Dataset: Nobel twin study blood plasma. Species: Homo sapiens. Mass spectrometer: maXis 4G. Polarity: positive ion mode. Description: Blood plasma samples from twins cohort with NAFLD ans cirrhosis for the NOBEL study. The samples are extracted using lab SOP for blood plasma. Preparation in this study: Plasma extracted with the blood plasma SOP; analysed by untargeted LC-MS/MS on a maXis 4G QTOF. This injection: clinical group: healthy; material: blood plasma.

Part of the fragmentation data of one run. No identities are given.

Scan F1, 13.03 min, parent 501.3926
83.0863 / 30
121.0937 / 22
145.0189 / 36
194.8492 / 18
211.1324 / 19
225.0135 / 28
233.0782 / 192
234.0838 / 84
235.1425 / 16
239.0897 / 31
273.1057 / 40
284.8138 / 25
321.0715 / 28
354.0567 / 19
361.2675 / 23
390.3552 / 43
409.3067 / 40
424.2165 / 24
430.3717 / 25
457.3495 / 23
471.3988 / 29
476.4278 / 24
498.2983 / 27
498.3844 / 65
499.2544 / 27
499.3049 / 35
499.3747 / 220
501.3917 / 999

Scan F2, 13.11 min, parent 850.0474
125.0000 / 47
147.1163 / 31
184.0307 / 31
184.0738 / 999
185.0786 / 49
319.9352 / 34
667.5341 / 31
675.9781 / 37
807.9992 / 660
809.0052 / 127
809.9980 / 32
834.5994 / 68
835.6039 / 50
836.6080 / 50
850.0424 / 122

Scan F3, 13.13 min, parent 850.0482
98.9837 / 55
125.0001 / 60
146.9829 / 66
175.9901 / 31
184.0477 / 44
184.0738 / 999
212.9181 / 40
236.9605 / 46
247.9378 / 39
299.9281 / 36
305.9791 / 35
359.9479 / 38
451.9466 / 35
508.2824 / 37
543.9615 / 58
563.9517 / 35
665.5139 / 31
667.5305 / 56
675.9904 / 56
807.9994 / 991
808.8353 / 35
809.0080 / 187
810.0169 / 42
834.5912 / 88
846.5947 / 33
846.6439 / 41
847.6394 / 31
850.0464 / 207

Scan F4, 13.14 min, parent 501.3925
97.0632 / 11
97.0983 / 11
109.1024 / 11
130.9983 / 12
143.0686 / 15
177.1123 / 10
186.0784 / 10
213.1231 / 11
214.9868 / 11
235.0954 / 320
237.1016 / 12
337.0912 / 10
361.2847 / 10
449.3304 / 12
483.7569 / 12
492.2918 / 10
498.3885 / 16
499.2394 / 21
499.3899 / 21
499.7968 / 10
501.3911 / 999

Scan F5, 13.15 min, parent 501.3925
97.1069 / 13
109.1002 / 7
137.1332 / 7
161.9836 / 8
181.0910 / 7
199.0628 / 7
211.0985 / 12
233.9740 / 7
235.0959 / 176
236.0951 / 14
237.1309 / 8
246.0353 / 7
253.1769 / 7
289.1069 / 7
295.1977 / 10
303.3089 / 7
356.0631 / 9
360.9471 / 8
421.7396 / 8
422.9965 / 8
432.2643 / 7
432.4102 / 7
475.4006 / 8
478.3310 / 7
498.9712 / 8
499.1797 / 11
499.3950 / 30
501.3933 / 999

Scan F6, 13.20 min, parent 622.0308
125.1318 / 44
133.0889 / 30
151.1512 / 47
167.9379 / 33
204.9531 / 31
208.9561 / 39
227.9299 / 47
232.9267 / 38
244.9256 / 45
246.9178 / 35
247.9322 / 38
248.9245 / 40
268.9898 / 35
296.0914 / 33
308.9402 / 45
349.9622 / 32
393.2629 / 34
393.9733 / 53
405.3702 / 32
429.2442 / 32
475.9923 / 53
477.9818 / 93
483.6701 / 39
540.0169 / 55
558.0127 / 48
618.9423 / 32
620.4134 / 33
622.0302 / 999

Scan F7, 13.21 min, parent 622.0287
142.0560 / 35
152.9882 / 33
171.1162 / 37
184.0788 / 37
204.9702 / 36
244.1350 / 31
244.9367 / 32
247.9389 / 32
250.9799 / 33
251.0870 / 49
252.0921 / 31
284.8171 / 30
289.9393 / 37
290.1383 / 32
291.9988 / 30
340.2141 / 31
341.1735 / 31
395.1650 / 31
395.3636 / 34
401.8849 / 30
419.1525 / 30
475.9880 / 43
505.7141 / 36
538.4609 / 36
540.0005 / 80
618.5116 / 72
619.2998 / 31
622.0288 / 999

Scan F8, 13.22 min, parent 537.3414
151.0763 / 35
155.0740 / 61
165.0919 / 70
171.0680 / 45
177.0371 / 38
184.0753 / 53
190.9021 / 44
193.0854 / 85
208.9137 / 36
221.1463 / 59
226.9012 / 60
247.9764 / 38
260.8087 / 38
261.8043 / 63
275.2353 / 37
278.1124 / 51
282.2788 / 72
300.3102 / 66
318.7947 / 42
369.3447 / 42
481.2563 / 36
487.7946 / 50
489.8091 / 107
494.9926 / 36
507.8230 / 51
535.2333 / 36
535.3889 / 38
537.3409 / 999

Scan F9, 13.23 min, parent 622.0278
116.9608 / 43
140.0678 / 57
151.1114 / 51
168.9801 / 46
179.0740 / 47
189.0233 / 49
210.1174 / 54
226.9128 / 48
245.9327 / 80
262.1487 / 46
270.9240 / 95
274.9248 / 56
284.8156 / 44
290.9237 / 61
291.9352 / 44
331.9580 / 95
350.0283 / 44
352.9556 / 51
474.9388 / 48
537.3216 / 63
540.0048 / 77
558.0234 / 47
605.5640 / 65
619.4082 / 50
619.5421 / 101
620.4287 / 56
620.5082 / 53
622.0266 / 999

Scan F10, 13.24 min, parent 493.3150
104.1088 / 40
109.9999 / 37
140.0681 / 36
190.9011 / 37
229.0294 / 34
256.1081 / 42
277.2142 / 46
286.1601 / 63
287.1440 / 47
290.7929 / 41
301.8154 / 38
319.8693 / 34
323.1482 / 41
324.1533 / 43
360.1887 / 36
361.1935 / 46
375.7902 / 43
381.7942 / 36
397.8151 / 34
428.8099 / 46
437.1970 / 42
453.3199 / 45
467.8436 / 54
477.2851 / 73
489.8222 / 60
491.2520 / 55
491.7848 / 42
493.3145 / 999

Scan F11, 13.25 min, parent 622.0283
113.0944 / 33
133.9756 / 33
138.9068 / 33
153.1354 / 33
168.9792 / 49
185.0740 / 35
190.9117 / 36
227.9231 / 38
243.9366 / 32
247.9363 / 57
269.9400 / 59
306.0765 / 32
349.9673 / 54
354.9713 / 33
393.9699 / 100
401.2642 / 34
413.9798 / 33
419.2280 / 33
478.0085 / 54
540.0266 / 68
605.5939 / 33
617.4165 / 33
619.3888 / 68
619.5200 / 50
619.5951 / 44
620.4586 / 42
620.5073 / 41
622.0292 / 999

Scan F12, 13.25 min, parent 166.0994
81.9558 / 83
83.0658 / 199
85.0402 / 116
86.0589 / 110
89.9968 / 147
107.0607 / 239
121.0954 / 147
121.9621 / 104
123.0949 / 193
123.9639 / 104
124.0872 / 999
125.0755 / 178
125.0915 / 193
136.0954 / 110
137.9656 / 89
138.1023 / 92
150.0941 / 98
151.0074 / 129
166.1007 / 653

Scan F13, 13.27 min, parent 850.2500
146.9820 / 171
149.0451 / 203
167.0568 / 142
184.0731 / 885
207.0327 / 317
223.0658 / 411
225.0452 / 168
227.0367 / 153
265.0178 / 149
266.9981 / 261
268.9796 / 186
281.0538 / 309
285.0076 / 370
299.0631 / 479
305.9792 / 263
355.0702 / 999
356.0730 / 298
357.0688 / 194
359.0327 / 259
360.0389 / 133
371.1028 / 965
372.1027 / 316
373.1035 / 193
445.1207 / 496
446.1266 / 151
447.1178 / 177
667.5326 / 142
808.0022 / 439

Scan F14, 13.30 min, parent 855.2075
104.1077 / 59
146.9831 / 166
184.0760 / 404
225.0414 / 128
265.0216 / 52
266.9991 / 69
281.0559 / 92
285.0083 / 91
299.0612 / 180
300.0622 / 105
305.9776 / 70
341.0219 / 140
343.0146 / 59
355.0686 / 215
356.0765 / 120
357.0704 / 115
359.0243 / 97
371.0995 / 227
372.1031 / 201
373.1030 / 161
375.0935 / 51
445.1202 / 93
446.1255 / 89
447.1205 / 79
851.4976 / 155
851.5892 / 51
852.5162 / 120
855.2072 / 999

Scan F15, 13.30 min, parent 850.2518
149.0475 / 143
184.0737 / 611
223.0663 / 263
225.0424 / 313
266.9994 / 291
268.9805 / 102
281.0529 / 332
285.0081 / 119
299.0629 / 344
300.0610 / 198
305.9795 / 126
341.0165 / 110
355.0700 / 646
357.0607 / 115
359.0275 / 212
360.0334 / 139
371.1021 / 999
372.1004 / 346
373.0940 / 149
429.0919 / 218
430.0846 / 103
445.1191 / 201
504.1110 / 133
808.0023 / 405
836.6169 / 149
846.5386 / 93
846.6406 / 99
847.5986 / 113

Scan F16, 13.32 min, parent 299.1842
90.9599 / 41
95.0529 / 49
95.0865 / 74
125.0596 / 57
151.1557 / 65
157.9872 / 33
173.0635 / 45
173.1313 / 69
174.8782 / 49
192.8755 / 29
199.0755 / 47
229.1399 / 59
241.0913 / 69
253.1797 / 51
253.2042 / 106
255.1030 / 59
255.3026 / 39
268.9968 / 71
279.2465 / 53
283.0472 / 72
297.1575 / 98
299.1853 / 999

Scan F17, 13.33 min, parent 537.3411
123.0557 / 44
171.0660 / 39
186.0875 / 38
205.0561 / 48
214.8896 / 45
235.1292 / 79
240.0876 / 37
241.1109 / 46
281.2954 / 98
282.2832 / 138
283.2770 / 45
293.9329 / 63
300.2911 / 51
318.7900 / 68
336.8087 / 45
338.8032 / 50
363.7937 / 93
426.7950 / 84
427.7943 / 51
472.8018 / 88
479.2371 / 55
489.8108 / 187
497.3913 / 49
506.7462 / 43
520.5446 / 38
534.4092 / 61
535.3446 / 48
537.3386 / 999

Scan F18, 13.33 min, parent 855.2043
91.0568 / 168
104.1053 / 200
146.9842 / 439
184.0760 / 999
266.9999 / 189
301.0555 / 163
305.9854 / 597
355.0654 / 218
356.0699 / 208
361.0196 / 192
371.0947 / 292
446.1259 / 171
447.1161 / 200
507.3766 / 129
543.4954 / 129
613.5581 / 134
673.5287 / 189
795.5734 / 134
809.0103 / 221
834.5870 / 147
836.6049 / 176
851.5065 / 365
851.6037 / 302
852.4547 / 163
852.5008 / 255
853.5005 / 195
853.5919 / 131
855.1960 / 644

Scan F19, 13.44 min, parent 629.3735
83.0848 / 54
120.0431 / 85
123.1186 / 57
137.0937 / 58
191.9006 / 54
203.1305 / 63
249.1451 / 85
285.0067 / 48
299.0646 / 65
324.0729 / 49
348.1648 / 63
417.3126 / 39
421.2097 / 39
545.0466 / 43
585.3109 / 51
591.2415 / 39
595.5071 / 54
598.1418 / 58
625.3839 / 39
626.2642 / 46
626.3932 / 216
626.5356 / 74
627.2101 / 43
627.2552 / 49
627.3043 / 42
627.4078 / 89
627.5303 / 101
629.3759 / 999

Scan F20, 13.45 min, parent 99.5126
78.9977 / 684
83.9970 / 482
88.0033 / 708
89.0006 / 285
97.0122 / 999
98.0034 / 291

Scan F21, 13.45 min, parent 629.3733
113.0947 / 36
125.0201 / 32
125.0961 / 31
163.1478 / 32
193.0184 / 33
202.0728 / 32
208.9116 / 38
225.0423 / 37
249.1785 / 36
282.2817 / 69
283.1175 / 35
294.1837 / 32
296.9156 / 38
301.1873 / 36
316.1765 / 33
347.2252 / 52
363.3300 / 49
413.4038 / 50
452.4308 / 57
464.2852 / 73
557.5261 / 41
585.5364 / 52
625.3917 / 45
626.3848 / 85
627.0954 / 38
627.2935 / 48
627.4393 / 90
629.3764 / 999

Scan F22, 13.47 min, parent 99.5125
78.9996 / 251
88.0025 / 999
89.0022 / 412
97.0086 / 678

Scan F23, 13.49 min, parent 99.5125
79.9966 / 210
88.0066 / 205
93.0013 / 200
97.0094 / 999
98.0069 / 149

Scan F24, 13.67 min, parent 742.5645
81.0670 / 49
86.0968 / 41
120.9665 / 42
124.9984 / 63
137.1341 / 31
164.0120 / 42
184.0737 / 999
185.0761 / 47
279.2740 / 32
308.2943 / 53
337.2819 / 34
601.5211 / 279
602.5275 / 101
605.4729 / 31
605.5071 / 34
681.4725 / 31
742.5747 / 216

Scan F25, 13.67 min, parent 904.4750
104.1056 / 158
146.9816 / 112
164.0141 / 73
184.0732 / 134
211.0976 / 59
228.8947 / 119
231.0013 / 75
246.9133 / 162
281.9854 / 59
288.9664 / 71
289.9812 / 105
295.0262 / 68
303.9900 / 59
305.9807 / 999
306.9773 / 169
371.1245 / 63
485.1562 / 70
507.2593 / 68
597.4728 / 59
603.5587 / 68
608.7780 / 60
619.4743 / 115
621.4673 / 73
760.4622 / 123
768.4903 / 74
869.5187 / 59
901.5409 / 59
902.4780 / 94

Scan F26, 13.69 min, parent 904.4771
102.0898 / 113
104.1066 / 104
109.1003 / 57
119.0850 / 77
125.0894 / 58
142.9533 / 60
146.9824 / 95
164.0113 / 107
171.0818 / 71
172.0252 / 67
184.0743 / 205
247.1669 / 60
257.9588 / 90
278.9929 / 54
283.9980 / 103
305.9799 / 999
306.9821 / 252
521.3986 / 66
534.8854 / 66
569.2938 / 58
571.1425 / 54
574.5022 / 63
778.5377 / 100
786.5323 / 57
790.5820 / 81
806.5630 / 64
902.4907 / 94
904.4734 / 862

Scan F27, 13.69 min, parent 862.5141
86.0986 / 222
146.9819 / 721
184.0739 / 511
185.1116 / 159
264.2411 / 189
286.2333 / 174
407.3598 / 222
452.3731 / 174
569.4085 / 222
599.5251 / 159
600.5168 / 204
621.4974 / 392
622.4911 / 274
731.5037 / 185
745.4787 / 178
746.4847 / 278
751.5646 / 181
752.5741 / 222
794.5065 / 181
802.5264 / 192
804.5443 / 433
805.5682 / 340
858.5834 / 207
858.6532 / 178
860.4859 / 448
860.6115 / 226
860.8943 / 155
862.5118 / 999

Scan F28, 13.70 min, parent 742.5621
120.9664 / 88
125.0001 / 75
149.1342 / 31
164.0061 / 46
184.0741 / 999
263.2418 / 31
308.3033 / 42
337.2708 / 32
601.5229 / 394
602.5195 / 207
603.5228 / 77
703.4753 / 63
738.5103 / 30
739.5115 / 93
740.5574 / 41

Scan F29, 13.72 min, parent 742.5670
86.0989 / 39
97.0657 / 32
97.1006 / 34
109.1044 / 34
117.0724 / 31
120.9679 / 34
121.0989 / 37
123.1171 / 46
124.9990 / 54
164.0099 / 41
184.0743 / 999
185.0796 / 51
279.2675 / 60
463.2258 / 44
464.2236 / 36
583.7034 / 33
599.5100 / 31
601.5242 / 287
602.4860 / 31
602.5243 / 70
739.5085 / 45
739.6295 / 35
740.5504 / 47

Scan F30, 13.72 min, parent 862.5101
86.0928 / 139
87.0984 / 208
93.0690 / 139
108.0868 / 139
146.9825 / 999
147.9853 / 202
184.0743 / 357
189.1557 / 172
201.0222 / 139
237.0842 / 126
245.9231 / 136
306.9806 / 129
331.2373 / 136
465.3548 / 152
599.5181 / 218
621.4810 / 380
622.4922 / 212
623.5059 / 155
746.4872 / 202
795.5073 / 205
800.5336 / 129
804.5543 / 867
805.5550 / 314
806.5675 / 255
860.4858 / 232
860.5863 / 192
860.6349 / 129
862.5068 / 982

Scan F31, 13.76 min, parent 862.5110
111.1134 / 87
146.9800 / 667
151.0213 / 85
184.0808 / 124
255.9050 / 122
259.9999 / 99
279.9493 / 101
285.9924 / 99
337.1701 / 122
465.2489 / 101
542.4946 / 117
599.4934 / 205
621.4861 / 472
622.4907 / 242
623.4876 / 90
720.8870 / 113
745.4791 / 364
746.4849 / 318
804.5480 / 774
805.5624 / 228
847.4578 / 90
858.5992 / 131
859.2188 / 113
859.5981 / 97
859.6816 / 124
860.4712 / 122
860.5988 / 117
862.5090 / 999

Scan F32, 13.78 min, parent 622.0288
111.9981 / 44
125.9924 / 42
133.1013 / 34
182.9671 / 45
190.9023 / 97
210.9193 / 50
228.9139 / 37
241.9380 / 38
254.9314 / 38
262.2525 / 132
263.9393 / 36
269.9438 / 35
331.9472 / 65
332.9662 / 40
379.1727 / 37
385.0390 / 51
393.9769 / 65
405.9746 / 43
413.9731 / 55
429.0127 / 35
436.2975 / 45
456.7462 / 40
475.3967 / 40
475.9914 / 65
477.2288 / 35
540.0057 / 142
602.5814 / 79
622.0320 / 999

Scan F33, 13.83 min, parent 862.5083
83.0845 / 133
86.0980 / 238
146.9818 / 999
163.0214 / 140
184.0708 / 508
190.8974 / 143
241.9871 / 133
263.2386 / 133
297.0601 / 127
339.2473 / 133
349.1955 / 133
443.2388 / 130
599.5054 / 339
621.4849 / 550
622.4709 / 221
622.5043 / 277
626.5829 / 127
727.5817 / 140
745.4828 / 566
748.5599 / 208
780.5394 / 176
804.5450 / 810
805.5485 / 485
835.6838 / 133
858.5925 / 231
860.4920 / 133
860.7609 / 179
862.5162 / 999

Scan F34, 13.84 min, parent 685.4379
96.0097 / 283
117.0690 / 211
135.0797 / 250
179.0676 / 183
184.0769 / 216
195.1023 / 211
215.1830 / 244
223.1342 / 228
239.2341 / 272
251.1283 / 250
262.2658 / 222
300.1533 / 216
317.2114 / 255
397.1422 / 289
400.0369 / 250
428.7481 / 289
496.2711 / 183
523.3362 / 244
539.3083 / 222
580.3945 / 239
595.3598 / 272
622.5834 / 194
657.9707 / 183
664.9803 / 194
673.3977 / 283
681.6911 / 205
683.6529 / 205
685.4375 / 999

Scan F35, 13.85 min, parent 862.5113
81.0720 / 118
86.0968 / 387
146.9812 / 797
184.0726 / 286
248.1150 / 99
413.3619 / 101
426.7956 / 92
542.4742 / 103
590.5134 / 125
599.5053 / 335
600.5083 / 105
621.4850 / 477
622.4943 / 425
623.4937 / 90
666.4842 / 118
725.5922 / 161
745.4791 / 365
746.4861 / 131
782.5709 / 97
799.5165 / 92
804.4936 / 105
804.5578 / 829
805.4871 / 99
805.5580 / 176
806.5656 / 157
859.4948 / 116
859.5562 / 110
862.5122 / 999

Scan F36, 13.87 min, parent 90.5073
78.9978 / 143
83.9971 / 206
88.0056 / 999

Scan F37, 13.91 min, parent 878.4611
104.1084 / 229
146.9816 / 232
184.0730 / 519
208.0544 / 120
237.0142 / 112
240.0907 / 114
277.9660 / 137
286.0161 / 106
295.9854 / 198
305.9811 / 999
322.0157 / 145
371.2021 / 109
373.0915 / 170
502.3307 / 271
503.3298 / 145
567.1022 / 103
601.3693 / 126
625.4841 / 103
627.5328 / 109
637.5581 / 120
673.3826 / 128
809.6271 / 131
814.5848 / 117
874.5723 / 140
875.4771 / 206
875.6806 / 154
876.4611 / 128
878.4516 / 622

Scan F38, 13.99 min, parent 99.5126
78.9973 / 171
88.0043 / 999
89.0047 / 199
98.0079 / 394

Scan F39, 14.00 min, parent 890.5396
86.0971 / 425
109.1068 / 299
124.0883 / 222
146.9830 / 999
262.2534 / 246
305.9865 / 434
341.3074 / 256
395.3300 / 222
429.0832 / 275
542.4821 / 261
595.4675 / 227
649.5255 / 729
650.5170 / 285
650.5948 / 290
692.4874 / 290
719.4467 / 241
725.5637 / 425
752.5782 / 217
762.5640 / 285
773.5037 / 333
774.5339 / 338
778.5552 / 299
830.6378 / 251
832.5873 / 811
833.6024 / 285
834.6061 / 217
886.4960 / 256
890.5347 / 753

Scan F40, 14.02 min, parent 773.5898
120.9668 / 52
124.9995 / 77
146.9824 / 185
164.0085 / 33
184.0742 / 999
185.0753 / 48
443.2479 / 33
573.4865 / 71
595.4681 / 73
596.4721 / 36
769.5828 / 52
770.6062 / 55
773.5818 / 121

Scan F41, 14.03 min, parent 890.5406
86.0959 / 188
146.9821 / 760
184.0735 / 334
213.0989 / 175
267.2769 / 169
294.9491 / 134
305.9824 / 388
359.0245 / 137
502.3306 / 137
503.2869 / 134
542.4992 / 143
568.3090 / 134
628.5498 / 143
645.4886 / 137
648.5688 / 150
649.5264 / 391
650.5249 / 461
721.5815 / 150
751.5758 / 162
774.5530 / 143
778.5359 / 264
804.5557 / 143
832.5806 / 267
840.4461 / 175
886.6058 / 143
887.5218 / 140
888.4814 / 165
890.5445 / 999

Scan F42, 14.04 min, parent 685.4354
80.9483 / 138
95.0863 / 200
101.0632 / 161
117.9650 / 119
123.0417 / 173
184.0725 / 184
195.0759 / 135
203.1060 / 292
216.0796 / 127
218.1036 / 142
218.8663 / 181
225.0421 / 184
258.2821 / 188
274.2796 / 142
279.9721 / 115
299.0579 / 127
313.1771 / 192
326.7534 / 188
327.0167 / 127
362.2365 / 154
365.1699 / 123
420.3553 / 111
474.4383 / 146
549.1580 / 135
664.9083 / 115
666.9538 / 135
682.4019 / 119
685.4376 / 999

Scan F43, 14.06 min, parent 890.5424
81.0320 / 211
95.0884 / 187
146.9805 / 999
184.0759 / 294
260.0291 / 195
272.0038 / 170
283.0291 / 178
305.9789 / 282
311.0856 / 191
568.5032 / 294
574.2778 / 182
597.5038 / 203
599.4960 / 228
629.5724 / 191
649.5126 / 547
650.5215 / 195
725.5417 / 178
751.5635 / 265
768.5296 / 182
769.4971 / 265
773.4985 / 220
778.5186 / 278
778.5605 / 303
832.5984 / 887
887.4628 / 303
888.5164 / 261
888.5874 / 228
890.5518 / 788

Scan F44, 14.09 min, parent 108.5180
88.0049 / 999

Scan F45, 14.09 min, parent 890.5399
143.0851 / 165
146.9827 / 999
184.0694 / 215
218.9222 / 134
231.1030 / 176
255.1592 / 134
305.9732 / 211
309.1774 / 158
327.1406 / 134
335.2283 / 158
355.0659 / 144
413.2590 / 141
435.8911 / 141
542.4910 / 352
595.4695 / 193
627.5155 / 134
628.5468 / 225
649.5178 / 686
650.5188 / 302
666.5093 / 144
751.5540 / 134
773.5101 / 285
774.5310 / 151
778.5471 / 215
832.5704 / 380
833.5977 / 260
887.6824 / 250
890.5361 / 401

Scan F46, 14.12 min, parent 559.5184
132.9849 / 32
158.9995 / 34
177.0522 / 42
182.0963 / 59
195.1055 / 56
206.0900 / 34
218.8844 / 32
233.0827 / 52
272.9640 / 39
319.1326 / 67
327.2173 / 38
331.1250 / 36
332.8563 / 58
342.7727 / 38
373.2273 / 50
375.1428 / 55
475.7183 / 56
493.7047 / 34
494.9422 / 34
500.3300 / 44
525.2643 / 38
526.3303 / 39
531.6300 / 74
534.9962 / 38
551.0962 / 34
556.4056 / 47
557.5926 / 46
559.5150 / 999

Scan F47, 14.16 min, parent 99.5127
88.0055 / 774
97.0100 / 999

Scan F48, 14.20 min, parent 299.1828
169.9507 / 528
172.0124 / 385
172.1638 / 399
177.8741 / 285
197.0840 / 556
215.0458 / 300
217.0826 / 186
219.0168 / 571
236.9772 / 399
253.1796 / 999
254.7886 / 342
255.1750 / 528
256.2904 / 642
259.9955 / 285
282.2555 / 285
283.2672 / 628
297.3162 / 556

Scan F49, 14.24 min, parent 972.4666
86.0971 / 135
146.9815 / 667
264.2687 / 168
502.3149 / 103
559.5259 / 158
595.4843 / 81
599.5082 / 289
600.5026 / 188
621.4796 / 251
622.4894 / 216
630.6163 / 89
649.5172 / 287
747.4682 / 95
773.5116 / 212
778.5203 / 91
780.5400 / 97
802.5410 / 107
804.5518 / 999
805.5535 / 315
806.5674 / 182
807.5806 / 121
808.6044 / 113
828.5566 / 83
832.5848 / 394
833.5769 / 200
834.6144 / 142
954.7479 / 135
970.0992 / 83

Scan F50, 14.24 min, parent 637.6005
101.0714 / 999
102.0752 / 132
167.0149 / 58
167.0959 / 58
202.9287 / 58
215.0739 / 95
226.0520 / 83
242.0789 / 80
255.0032 / 66
255.2489 / 54
281.2976 / 51
282.1098 / 100
282.2792 / 310
319.1577 / 71
325.1138 / 95
380.3513 / 61
396.9166 / 117
410.8716 / 80
419.2215 / 78
473.8886 / 93
522.1518 / 83
527.3849 / 63
537.5399 / 156
538.5303 / 95
549.9843 / 63
559.5399 / 66
635.0962 / 122
635.6644 / 112

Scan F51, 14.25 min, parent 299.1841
90.9763 / 59
101.0732 / 77
116.9739 / 31
123.0428 / 33
131.0851 / 57
162.9099 / 72
168.1168 / 57
212.1369 / 57
213.0983 / 59
215.8927 / 74
227.0393 / 28
233.0502 / 33
235.8911 / 72
239.0888 / 61
242.0632 / 81
243.1035 / 72
253.1797 / 61
256.1772 / 41
257.0933 / 61
271.1281 / 72
274.0010 / 72
283.1740 / 48
299.1833 / 999
